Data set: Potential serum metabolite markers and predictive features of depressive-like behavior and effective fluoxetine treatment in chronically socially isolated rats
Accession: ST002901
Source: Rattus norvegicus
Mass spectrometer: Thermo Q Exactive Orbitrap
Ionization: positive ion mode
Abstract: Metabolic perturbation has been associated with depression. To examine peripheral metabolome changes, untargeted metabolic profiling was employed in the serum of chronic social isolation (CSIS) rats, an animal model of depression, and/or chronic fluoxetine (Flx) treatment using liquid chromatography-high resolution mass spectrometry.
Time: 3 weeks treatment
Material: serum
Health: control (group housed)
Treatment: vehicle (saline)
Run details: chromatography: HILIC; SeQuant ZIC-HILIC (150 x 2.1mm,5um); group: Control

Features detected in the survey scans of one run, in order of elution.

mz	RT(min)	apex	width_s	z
199.999	22.72	5.2e4	13	-
140.985	22.72	3.8e4	23	-
225.196	22.72	2.5e4	435	-
95.060	22.77	1.7e6	122	-
118.086	22.77	1.4e6	103	-
84.081	22.77	9.6e5	126	-
123.055	22.77	7.1e5	40	-
209.138	22.77	5.1e4	188	-
128.082	22.77	3.2e4	181	-
132.003	22.77	3.2e4	116	-
245.099	22.77	2.3e4	23	-
213.982	22.83	8.6e4	40	-
130.533	22.83	5.0e4	26	-
243.017	22.83	3.8e4	26	-
156.042	22.83	3.4e4	149	-
183.982	22.83	3.1e4	30	-
250.972	22.83	2.5e4	40	-
140.081	22.83	2.2e4	360	-
224.011	22.88	1.3e6	30	1
196.016	22.88	7.5e5	30	1
180.989	22.88	4.7e5	30	1
180.021	22.88	4.4e5	33	-
141.958	22.88	3.7e5	26	-
153.011	22.88	3.4e5	30	1
169.977	22.88	3.0e5	30	-
195.005	22.88	2.8e5	30	-
157.006	22.88	2.5e5	30	-
113.963	22.88	2.2e5	30	-
201.990	22.88	2.1e5	40	-
128.950	22.88	2.1e5	30	-
328.914	22.88	1.9e5	23	-
238.027	22.88	1.8e5	26	-
111.984	22.88	1.3e5	30	-
183.985	22.88	1.0e5	33	-
216.006	22.88	8.4e4	40	-
222.016	22.88	8.0e4	26	-
137.000	22.88	7.8e4	36	-
172.956	22.88	7.5e4	40	-
331.914	22.88	6.7e4	33	-
155.990	22.88	5.8e4	30	-
